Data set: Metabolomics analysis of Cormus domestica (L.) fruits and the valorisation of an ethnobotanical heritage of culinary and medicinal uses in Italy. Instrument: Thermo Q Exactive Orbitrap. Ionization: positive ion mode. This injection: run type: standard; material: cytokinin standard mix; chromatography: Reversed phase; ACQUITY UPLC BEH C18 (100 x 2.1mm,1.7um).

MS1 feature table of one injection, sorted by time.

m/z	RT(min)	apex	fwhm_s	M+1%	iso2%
351.0991	9.48	1.1e6	2	24	-
211.1090	9.48	8.4e5	3	-	-
358.2008	9.48	4.4e5	2	-	-
292.1974	9.48	2.7e5	4	-	-
326.2453	9.48	2.2e6	3	-	-
98.9840	9.48	1.3e6	4	-	-
340.2609	9.48	7.4e5	2	-	-
265.2524	9.48	3.5e5	2	-	-
91.0540	9.48	3.4e5	3	-	-
341.2660	9.48	2.9e5	9	-	-
131.0102	9.48	2.8e5	2	-	-
312.2297	9.49	9.4e5	3	24	-
205.1432	9.49	2.6e5	2	-	-
271.2200	9.49	1.3e6	3	19	-
295.1667	9.50	1.3e6	2	16	-
141.9583	9.50	1.2e6	1	-	-
683.3184	9.50	3.0e5	2	-	-
315.1564	9.50	9.3e5	2	-	-
204.1416	9.50	4.1e5	17	-	-
567.3055	9.50	3.7e5	2	-	-
255.1928	9.51	7.4e5	4	-	-
337.2347	9.51	5.5e5	3	-	-
413.2868	9.51	3.8e5	3	-	-
613.2770	9.51	2.8e5	2	-	-
310.2007	9.51	1.5e6	3	-	-
258.2789	9.51	1.1e6	3	-	-
559.3236	9.51	9.6e5	2	-	-
207.0015	9.51	3.2e5	111	-	-
165.9872	9.51	3.1e5	7	-	-
363.1109	9.52	2.3e6	3	24	-
288.2531	9.52	1.4e6	3	-	-
121.0282	9.52	1.2e6	3	-	-
387.0774	9.52	1.0e6	3	-	-
352.2477	9.52	8.5e5	2	-	-
407.2035	9.52	6.9e5	3	-	-
389.0744	9.52	6.5e5	2	-	-
153.0700	9.52	4.9e5	184	-	-
391.0730	9.52	4.0e5	2	-	-
195.0655	9.52	3.7e5	3	-	-
379.1597	9.52	3.6e5	2	-	-
257.2108	9.52	3.5e5	11	-	-
261.2209	9.52	3.0e5	2	-	-
369.1281	9.52	1.9e6	3	21	-
395.1376	9.52	8.9e5	3	-	-
75.2841	9.52	6.0e5	3	-	-
379.0831	9.52	5.5e5	2	-	-
347.1333	9.52	4.6e5	3	-	-
588.3866	9.52	4.4e5	2	-	-
243.1950	9.52	3.5e5	3	-	-
214.2526	9.52	2.8e5	2	-	-
144.0654	9.52	2.6e5	15	-	-
243.1354	9.53	3.9e5	3	-	-
350.2538	9.53	3.8e5	22	-	-
271.2631	9.53	3.1e5	7	-	-
265.2523	9.53	2.6e5	3	-	-
265.1770	9.54	7.8e5	3	-	-
296.2584	9.54	5.8e5	3	-	-
551.3341	9.54	5.5e5	2	-	-
130.9648	9.54	4.3e5	4	-	-
225.1849	9.54	3.9e5	4	-	-
280.2272	9.54	3.6e5	2	-	-
100.9582	9.54	3.4e5	184	-	-
169.0860	9.54	2.9e5	11	-	-
307.1881	9.54	2.6e5	4	-	-
119.0854	9.54	2.6e5	11	-	-
137.1323	9.54	2.6e5	20	-	-
191.1791	9.54	1.3e6	3	17	-
329.3158	9.54	9.7e5	3	-	-
268.2268	9.54	7.6e5	3	-	-
225.0907	9.54	4.7e5	3	-	-
195.1742	9.54	4.4e5	5	-	-
233.1896	9.54	4.1e5	2	-	-
310.2735	9.54	4.1e5	2	-	-
242.2475	9.54	3.2e5	20	-	-
351.2142	9.54	3.2e5	4	-	-
299.2194	9.55	3.6e5	4	-	-
339.2502	9.56	4.4e5	3	-	-
87.0439	9.56	3.4e5	48	-	-
141.9584	9.56	1.3e6	14	-	-
130.9649	9.57	3.9e5	5	-	-
399.1775	9.59	5.3e5	3	-	-
315.1951	9.59	5.2e5	3	-	-
259.1539	9.59	3.3e5	2	-	-
406.2796	9.59	2.7e5	2	-	-
104.9632	9.59	2.6e5	12	-	-
378.2483	9.59	9.4e5	2	-	-
318.2424	9.59	5.7e5	3	-	-
337.1771	9.59	4.5e5	2	-	-
420.2952	9.59	4.4e5	2	-	-
374.3261	9.59	3.4e5	3	-	-
169.0861	9.59	3.0e5	28	-	-
332.2581	9.60	6.1e5	3	-	-
311.1397	9.60	3.0e5	2	-	-
271.1902	9.60	3.8e5	3	-	-
395.2400	9.61	3.0e5	13	-	-
222.1825	9.61	1.9e6	3	15	-
377.2294	9.61	3.6e5	6	-	-
285.2422	9.63	1.1e6	4	-	-
116.9833	9.63	9.2e5	2	-	-
271.2265	9.63	6.1e5	5	-	-
281.2665	9.63	2.6e5	3	-	-
293.2084	9.63	2.0e6	3	17	-
247.2264	9.64	2.6e5	4	-	-
332.3308	9.64	7.4e5	3	-	-
130.9650	9.65	4.0e5	16	-	-
381.2245	9.65	2.9e5	3	-	-
305.2084	9.65	3.6e5	42	-	-
149.0181	9.66	4.7e5	11	-	-
287.1978	9.66	1.4e6	3	-	-
265.2160	9.66	5.6e5	3	-	-
212.1430	9.67	4.8e5	3	-	-
297.2038	9.67	2.9e5	7	-	-
275.1979	9.67	6.9e5	4	-	-
314.1855	9.67	5.5e5	2	-	-
191.1791	9.67	3.0e5	2	-	-
421.2320	9.68	5.2e5	2	-	-
241.0290	9.68	2.7e5	15	-	-
281.1872	9.70	5.6e5	2	-	-
303.1692	9.71	8.5e5	3	-	-
235.1663	9.71	7.4e5	2	-	-
225.1823	9.71	5.0e5	2	-	-
292.2245	9.71	2.6e5	2	-	-
339.2503	9.72	4.2e5	4	-	-
265.1771	9.72	1.1e6	3	-	-
425.2869	9.72	7.3e5	3	-	-
149.0057	9.72	5.5e5	97	-	-
165.9876	9.73	2.7e5	17	-	-
377.2658	9.74	2.9e5	3	-	-
237.2210	9.74	2.6e5	14	-	-
214.2162	9.74	4.3e5	2	-	-
141.9583	9.75	1.2e6	2	-	-
411.0932	9.75	4.5e5	3	-	-
573.3393	9.75	3.8e5	1	-	-
311.1615	9.75	1.7e6	2	-	-
310.2373	9.75	1.2e6	2	-	-
357.1579	9.75	7.8e5	2	-	-
302.2323	9.75	7.2e5	2	-	-
107.0490	9.75	4.4e5	3	-	-
250.2137	9.75	3.2e5	2	-	-
331.1666	9.75	2.7e5	2	-	-
177.9805	9.76	2.3e6	41	-	-
318.2636	9.76	1.9e6	2	23	-
139.1115	9.76	1.0e6	3	-	-
228.2319	9.76	1.0e6	3	-	-
121.1010	9.76	6.5e5	3	-	-
338.2318	9.76	5.9e5	4	-	-
450.3783	9.76	4.6e5	3	-	-
455.3336	9.76	4.4e5	2	-	-
334.2585	9.76	4.1e5	2	-	-
363.1750	9.76	3.7e5	2	-	-
335.2189	9.76	2.8e5	10	-	-
268.0822	9.76	6.7e5	2	-	-
255.1927	9.76	6.0e5	3	-	-
272.9070	9.76	3.4e5	152	-	-
148.0390	9.76	2.6e5	2	-	-
349.2345	9.77	1.5e6	6	20	-
342.2222	9.77	1.0e6	2	-	-
114.9612	9.77	3.7e5	2	-	-
191.1428	9.77	3.6e5	3	-	-
356.2376	9.77	3.2e5	1	-	-
89.0595	9.77	3.2e5	18	-	-
328.2065	9.77	3.1e5	3	-	-
292.1970	9.77	2.9e5	4	-	-
247.2265	9.78	1.2e6	2	-	-
107.0701	9.78	8.7e5	3	-	-
206.1662	9.78	8.5e5	3	-	-
243.1353	9.78	7.9e5	3	-	-
264.2531	9.78	6.9e5	2	-	-
165.0910	9.78	6.0e5	3	-	-
292.2843	9.78	3.8e5	2	-	-
137.0595	9.78	3.4e5	33	-	-
228.1481	9.78	3.3e5	2	-	-
151.0752	9.78	2.7e5	8	-	-
209.1897	9.78	2.7e5	8	-	-
221.1535	9.78	4.2e5	2	-	-
309.2413	9.78	2.9e5	9	-	-
245.0504	9.78	2.7e5	8	-	-
224.0559	9.79	1.2e6	2	-	-
326.3777	9.79	1.1e6	3	26	-
371.2399	9.80	4.3e5	2	-	-
242.2474	9.80	2.9e5	26	-	-
332.2791	9.81	1.3e6	3	16	-
141.9583	9.81	1.1e6	2	-	-
325.1771	9.81	7.4e5	2	-	-
377.1905	9.81	5.2e5	2	-	-
371.1735	9.81	3.7e5	2	-	-
287.2214	9.81	2.2e6	3	15	-
316.2480	9.81	9.4e5	2	-	-
391.1064	9.81	4.7e5	2	-	-
225.1818	9.81	4.1e5	2	-	-
291.2526	9.82	3.1e5	2	-	-
308.2791	9.82	3.1e5	1	-	-
423.2497	9.82	2.6e5	1	-	-
143.0700	9.83	7.4e5	4	-	-
161.0805	9.83	6.3e5	2	-	-
175.0962	9.83	5.6e5	3	-	-
315.1563	9.83	2.3e6	2	19	-
393.2606	9.83	1.3e6	4	26	-
293.1742	9.83	6.6e5	3	-	-
311.1614	9.83	4.7e5	3	-	-
357.2606	9.84	1.8e6	2	19	-
311.1259	9.84	1.7e6	4	11	-
149.0070	9.84	5.9e5	29	-	-
352.3053	9.84	2.8e5	2	-	-
267.1929	9.84	2.6e5	5	-	-
178.9746	9.86	3.8e5	182	-	-
401.2868	9.86	1.1e6	3	23	-
427.3025	9.86	7.4e5	5	-	-
297.2036	9.86	6.6e5	3	-	-
347.2188	9.86	5.4e5	6	-	-
279.2304	9.86	4.0e5	33	-	-
269.2084	9.87	2.1e6	2	17	-
330.3362	9.87	7.8e5	3	-	-
247.2265	9.87	4.0e5	2	-	-
141.9583	9.88	1.2e6	3	-	-
395.2764	9.88	1.2e6	4	27	-
226.1587	9.88	1.1e6	3	24	-
317.2083	9.88	8.0e5	4	-	-
445.3130	9.88	7.2e5	2	-	-
130.9645	9.88	3.8e5	4	-	-
313.2136	9.88	2.7e5	15	-	-
301.2157	9.89	5.7e5	2	-	-
298.3466	9.89	5.1e5	3	-	-
827.4390	9.89	5.0e5	2	-	-
489.3391	9.89	4.6e5	2	-	-
329.1590	9.89	4.2e5	2	-	-
448.2898	9.89	3.8e5	2	-	-
462.3055	9.89	3.4e5	2	-	-
361.2216	9.89	3.0e5	3	-	-
323.1978	9.89	8.1e5	2	25	-
441.1880	9.89	7.4e5	2	-	-
116.9812	9.89	4.7e5	13	-	-
609.3391	9.90	8.5e5	2	39	-
301.1615	9.90	3.0e5	2	-	-
533.3654	9.90	2.9e5	2	-	-
397.2192	9.90	2.7e5	1	-	-
293.1509	9.90	6.4e5	2	-	-
361.2344	9.90	5.4e5	3	-	-
271.1690	9.90	4.3e5	2	-	-
284.2855	9.90	3.0e5	29	-	-
302.2452	9.90	2.7e5	3	-	-
167.0673	9.90	2.7e5	4	-	-
149.0069	9.91	5.0e5	4	-	-
149.0182	9.91	4.8e5	10	-	-
116.9901	9.91	3.7e5	14	-	-
345.2032	9.91	3.3e5	5	-	-
270.3152	9.91	3.2e5	2	-	-
371.3263	9.92	2.3e6	2	26	-
149.0230	9.92	1.9e6	13	-	-
162.9914	9.92	1.4e6	10	-	-
391.1064	9.92	3.6e5	2	-	-
351.1925	9.92	3.4e5	2	-	-
405.2606	9.92	7.4e5	2	-	-
313.2733	9.92	6.2e5	3	-	-
286.3101	9.93	4.9e5	3	-	-
445.3129	9.94	4.2e5	3	-	-
449.2868	9.94	4.2e5	2	-	-
130.9645	9.94	3.2e5	10	-	-
149.0181	9.95	4.3e5	4	-	-
489.3392	9.95	3.3e5	2	-	-
493.3130	9.95	3.2e5	1	-	-
411.2712	9.96	5.4e5	5	-	-
355.3677	9.96	2.7e5	2	-	-
149.0069	9.97	5.7e5	4	-	-
315.2291	9.97	5.4e5	3	-	-
267.2298	9.97	3.4e5	17	-	-
341.2295	9.97	3.3e5	2	-	-
297.2036	9.98	4.9e5	2	-	-
357.3470	9.98	4.4e5	2	-	-
274.1587	9.99	2.8e5	2	-	-
141.9583	10.00	1.1e6	4	-	-
591.2709	10.00	1.1e6	4	46	-
320.2557	10.00	1.4e6	2	23	-
351.2501	10.00	1.0e6	19	26	-
373.1617	10.01	1.6e6	4	20	-
400.3414	10.01	3.4e5	2	-	-
303.1927	10.01	2.7e5	4	-	-
249.1822	10.02	1.1e6	3	-	-
372.3467	10.02	4.5e5	2	-	-
351.1797	10.02	3.8e5	4	-	-
725.3653	10.02	2.7e5	1	-	-
319.2241	10.03	9.1e5	4	-	-
130.9648	10.03	3.6e5	7	-	-
141.9583	10.04	1.2e6	5	-	-
267.1928	10.04	3.6e5	5	-	-
283.2241	10.05	1.1e6	4	-	-
202.9702	10.05	3.9e5	159	-	-
371.2764	10.05	3.3e5	5	-	-
228.2319	10.05	9.0e5	3	-	-
250.2138	10.05	5.1e5	2	-	-
149.0069	10.06	6.0e5	3	-	-
313.2133	10.06	2.7e5	7	-	-
162.9914	10.06	1.3e6	9	-	-
149.0059	10.06	5.3e5	7	-	-
415.3025	10.06	2.6e5	5	-	-
428.3728	10.07	2.7e5	2	-	-
307.2240	10.08	1.7e6	3	18	-
301.2134	10.08	4.5e5	3	-	-
331.2838	10.08	2.8e5	1	-	-
285.2421	10.09	6.9e5	7	-	-
367.2814	10.09	6.1e5	2	-	-
311.2189	10.09	4.0e5	4	-	-
269.2084	10.10	8.4e5	3	-	-
527.3912	10.10	5.0e5	3	-	-
149.0229	10.10	1.4e6	2	-	-
116.9816	10.10	4.5e5	14	-	-
355.1521	10.10	4.4e5	4	-	-
116.9898	10.11	3.1e5	4	-	-
204.1415	10.11	2.8e5	26	-	-
275.2578	10.11	2.6e5	18	-	-
135.9997	10.11	2.7e5	95	-	-
333.2760	10.12	4.6e5	3	-	-
321.2397	10.13	1.4e6	4	17	-
395.2764	10.13	1.2e6	3	22	-
299.2579	10.13	3.6e5	6	-	-
141.0906	10.13	3.2e5	4	-	-
409.2556	10.13	2.8e5	24	-	-
149.0229	10.14	1.3e6	3	-	-
162.9914	10.15	1.3e6	4	-	-
283.2241	10.15	8.0e5	3	-	-
149.0182	10.15	5.2e5	7	-	-
141.9583	10.16	1.1e6	2	-	-
485.1120	10.17	8.3e5	3	36	-
365.1931	10.17	8.0e5	2	-	-
327.2506	10.18	7.3e5	3	-	-
313.2134	10.18	2.9e5	4	-	-
141.9583	10.18	1.2e6	2	-	-
379.2451	10.18	1.0e6	3	-	-
371.1622	10.18	4.3e5	13	-	-
235.2053	10.19	8.1e5	3	-	-
371.2764	10.19	5.7e5	3	-	-
427.2450	10.19	7.9e5	2	-	-
283.2630	10.20	2.0e6	3	22	-
415.3025	10.20	5.4e5	2	-	-
459.3286	10.20	4.6e5	2	-	-
281.2465	10.20	4.4e5	30	-	-
141.0904	10.20	4.1e5	3	-	-
345.2374	10.20	3.9e5	2	-	-
265.2523	10.20	3.6e5	4	-	-
358.3676	10.20	7.3e5	2	-	-
293.2470	10.20	6.1e5	4	-	-
363.2502	10.20	5.6e5	9	-	-
135.0802	10.20	4.1e5	4	-	-
407.2765	10.20	4.1e5	3	-	-
739.3810	10.20	3.7e5	2	-	-
119.0854	10.20	3.6e5	3	-	-
503.3547	10.20	3.1e5	1	-	-
281.2085	10.20	2.9e5	3	-	-
307.2605	10.21	1.3e6	4	19	-
149.0070	10.21	5.2e5	6	-	-
375.2501	10.21	4.9e5	4	-	-
149.0230	10.22	1.3e6	4	-	-
285.2786	10.22	4.1e5	2	-	-
399.1783	10.22	4.7e5	4	-	-
429.2609	10.22	3.7e5	2	-	-
331.2241	10.23	2.3e6	6	22	-
162.9914	10.23	1.2e6	4	-	-
309.2409	10.23	8.7e5	8	-	-
149.0060	10.23	5.6e5	9	-	-
419.2763	10.23	3.2e5	3	-	-
130.9646	10.23	3.0e5	6	-	-
352.2449	10.23	2.9e5	1	-	-
141.9583	10.23	1.1e6	5	-	-
298.3467	10.23	5.1e5	3	-	-
551.3549	10.23	3.1e5	3	-	-
337.2345	10.25	1.6e6	3	20	-
307.2029	10.25	6.5e5	3	-	-
285.2210	10.25	3.8e5	2	-	-
141.0907	10.25	3.4e5	5	-	-
367.2817	10.25	3.3e5	2	-	-
399.2713	10.25	2.7e5	3	-	-
384.1930	10.25	1.8e6	2	30	-
315.2528	10.25	5.6e5	2	-	-
250.0859	10.25	5.0e5	2	-	-
314.3414	10.25	2.8e5	1	-	-
231.1588	10.25	2.8e5	1	-	-
203.1274	10.25	2.8e5	12	-	-
309.2761	10.26	4.3e5	4	-	-
284.3309	10.26	3.9e5	3	-	-
194.1177	10.26	2.8e5	4	-	-
130.9648	10.26	2.8e5	3	-	-
162.9914	10.27	1.2e6	3	-	-
293.2085	10.27	6.8e5	3	-	-
343.2839	10.27	9.8e5	3	-	-
381.2397	10.27	3.2e5	1	-	-
360.3103	10.28	3.9e5	4	-	-
270.3152	10.28	3.9e5	2	-	-
347.2553	10.28	3.4e5	3	-	-
151.0962	10.28	6.5e5	3	-	-
259.2053	10.28	6.2e5	2	-	-
336.3104	10.28	5.6e5	3	-	-
263.1979	10.28	5.1e5	2	-	-
149.0059	10.28	5.0e5	7	-	-
289.2135	10.28	2.6e5	2	-	-
162.9914	10.29	1.2e6	3	-	-
195.1224	10.29	6.9e5	5	-	-
433.1533	10.29	3.3e5	1	-	-
380.3366	10.29	1.5e6	4	25	-
257.1896	10.29	1.3e6	4	22	-
363.3100	10.29	1.0e6	4	-	-
